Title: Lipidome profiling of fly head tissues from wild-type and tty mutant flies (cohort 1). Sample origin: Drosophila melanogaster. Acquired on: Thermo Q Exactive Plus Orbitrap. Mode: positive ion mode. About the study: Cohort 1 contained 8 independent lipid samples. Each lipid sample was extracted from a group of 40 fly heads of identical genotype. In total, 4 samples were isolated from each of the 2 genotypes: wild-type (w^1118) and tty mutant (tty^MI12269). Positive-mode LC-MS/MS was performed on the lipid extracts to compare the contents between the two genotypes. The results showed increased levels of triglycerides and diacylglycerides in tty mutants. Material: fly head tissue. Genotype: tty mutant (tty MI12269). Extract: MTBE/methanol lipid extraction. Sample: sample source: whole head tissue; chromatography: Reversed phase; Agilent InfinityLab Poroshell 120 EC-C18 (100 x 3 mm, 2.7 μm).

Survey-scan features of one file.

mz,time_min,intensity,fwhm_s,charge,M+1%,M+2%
963.915,16.97,1.0e6,11,1,38,12
379.336,17.01,3.2e7,11,1,31,-
678.618,17.01,1.2e7,11,1,52,-
904.833,17.01,9.5e6,12,1,65,-
683.574,17.01,6.9e5,11,1,51,-
893.836,17.09,3.9e6,13,1,29,7
930.849,17.09,1.2e6,13,1,70,-
381.351,17.13,2.3e7,11,1,31,5
892.833,17.13,6.1e6,12,-,-,-
383.367,17.13,7.9e5,13,-,-,-
680.634,17.15,6.1e6,16,1,51,14
663.608,17.15,3.3e6,11,1,50,13
685.590,17.15,7.3e5,11,1,54,-
397.383,17.20,1.0e6,13,1,37,5
862.822,17.21,1.2e6,12,-,-,-
863.825,17.23,6.9e5,12,-,-,-
362.225,17.28,8.0e5,368,-,-,-
675.678,17.29,2.6e7,11,1,50,12
674.672,17.29,1.8e6,11,-,-,-
694.650,17.29,1.2e6,12,1,53,-
888.838,17.29,7.5e5,10,1,65,18
881.837,17.29,7.4e5,11,1,32,9
703.709,17.29,6.9e5,12,1,45,16
369.352,17.30,6.2e7,11,1,29,4
395.367,17.33,1.6e6,12,1,33,-
908.855,17.33,1.2e6,11,-,-,-
906.848,17.35,5.9e6,11,1,66,-
932.864,17.41,2.3e6,13,1,70,-
958.880,17.42,7.5e5,13,1,75,-
383.367,17.53,7.2e6,11,1,28,4
682.650,17.53,2.5e6,10,1,52,12
397.383,17.66,7.7e6,10,1,32,5
696.665,17.66,3.2e6,10,1,56,13
934.880,17.76,1.7e6,10,1,65,22
960.896,17.79,1.1e6,12,1,74,-
391.284,17.81,8.2e5,334,-,-,-
1195.125,18.18,8.8e5,12,1,94,42
371.316,18.39,7.3e5,320,-,-,-
338.342,18.59,6.9e5,320,-,-,-
383.204,21.40,1.2e6,282,-,-,-
